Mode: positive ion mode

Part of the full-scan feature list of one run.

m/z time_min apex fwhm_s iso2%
634.870 17.66 1.9e2 10 -
498.895 17.66 1.7e2 11 -
974.800 17.66 1.2e2 10 -
566.882 17.66 2.2e2 11 -
702.857 17.66 2.1e2 11 -
362.922 17.66 1.9e2 14 -
906.816 17.66 1.4e2 10 -
666.655 17.66 1.0e2 3 -
579.552 17.66 7.9e1 4 -
430.910 17.67 3.6e2 14 -
838.830 17.67 1.7e2 11 -
564.536 17.67 1.1e2 2 -
1110.765 17.67 8.5e1 4 -
680.665 17.67 8.1e1 5 -
158.963 17.68 1.9e2 47 -
1042.791 17.68 9.3e1 9 -
652.651 17.68 8.3e1 6 -
226.949 17.69 4.1e2 34 -
592.564 17.69 1.2e2 4 -
637.617 17.69 8.9e1 5 -
692.681 17.69 8.2e1 12 -
656.606 17.69 7.4e1 6 -
616.571 17.70 1.1e2 10 -
577.539 17.70 9.3e1 18 -
658.614 17.70 8.7e1 6 -
622.617 17.71 1.5e2 4 -
648.632 17.71 1.3e2 18 -
578.550 17.72 1.3e2 8 -
568.566 17.72 1.2e2 13 -
623.611 17.72 8.7e1 10 -
603.548 17.72 7.9e1 7 -
657.602 17.72 7.4e1 6 -
666.668 17.72 9.6e1 7 -
619.578 17.72 8.8e1 7 -
632.603 17.73 1.2e2 7 -
660.624 17.73 1.1e2 11 -
658.605 17.73 9.5e1 10 -
588.535 17.73 9.1e1 13 -
678.677 17.73 8.4e1 4 -
672.633 17.73 7.8e1 4 -
594.585 17.74 1.5e2 16 -
662.642 17.74 1.2e2 11 -
552.542 17.74 1.2e2 11 -
562.529 17.74 9.3e1 4 -
607.592 17.74 8.3e1 5 -
574.527 17.74 8.2e1 11 -
673.619 17.74 8.0e1 9 -
581.577 17.74 7.7e1 6 -
704.691 17.74 7.6e1 8 -
566.560 17.75 1.2e2 5 -
610.618 17.75 1.2e2 11 -
638.635 17.75 1.0e2 6 -
548.506 17.75 9.3e1 12 -
617.570 17.75 8.9e1 26 -
677.659 17.75 8.1e1 8 -
690.669 17.75 8.1e1 9 -
578.556 17.76 1.4e2 7 -
566.553 17.76 1.3e2 9 -
564.541 17.76 1.2e2 7 -
607.582 17.76 9.8e1 8 -
647.609 17.76 9.5e1 4 -
649.628 17.76 8.9e1 13 -
591.558 17.76 8.9e1 8 -
622.615 17.77 1.4e2 3 -
596.598 17.77 1.2e2 8 -
652.651 17.77 9.5e1 5 -
593.567 17.77 9.0e1 4 -
536.510 17.77 8.9e1 12 -
579.551 17.77 8.3e1 4 -
582.580 17.77 1.2e2 4 -
609.598 17.77 1.1e2 8 -
633.603 17.77 1.0e2 7 -
614.553 17.77 8.6e1 22 -
645.604 17.77 8.3e1 6 -
577.533 17.77 7.7e1 3 -
603.554 17.78 8.0e1 4 -
589.539 17.78 7.6e1 6 -
650.641 17.79 1.3e2 11 -
146.981 17.79 1.2e2 4 -
647.618 17.79 8.8e1 5 -
631.577 17.79 8.3e1 10 -
144.979 17.81 4.1e2 5 -
494.803 17.81 2.9e2 2 -
103.956 17.81 1.6e2 4 -
486.818 17.81 1.4e2 4 -
151.949 17.82 2.9e2 2 -
303.879 17.82 2.3e2 4 -
297.883 17.82 1.8e2 2 -
102.507 17.82 1.1e2 2 -
223.986 17.83 1.5e2 4 -
115.965 17.83 1.1e2 3 -
242.884 17.83 1.3e2 7 -
270.886 17.83 1.2e2 5 -
128.950 17.84 2.1e2 5 -
282.908 17.84 9.5e1 6 -
110.017 17.86 2.5e2 17 -
241.880 17.88 4.8e2 6 -
131.929 17.89 1.7e2 3 -
213.889 17.89 8.5e1 5 -
158.957 17.91 5.2e2 15 -
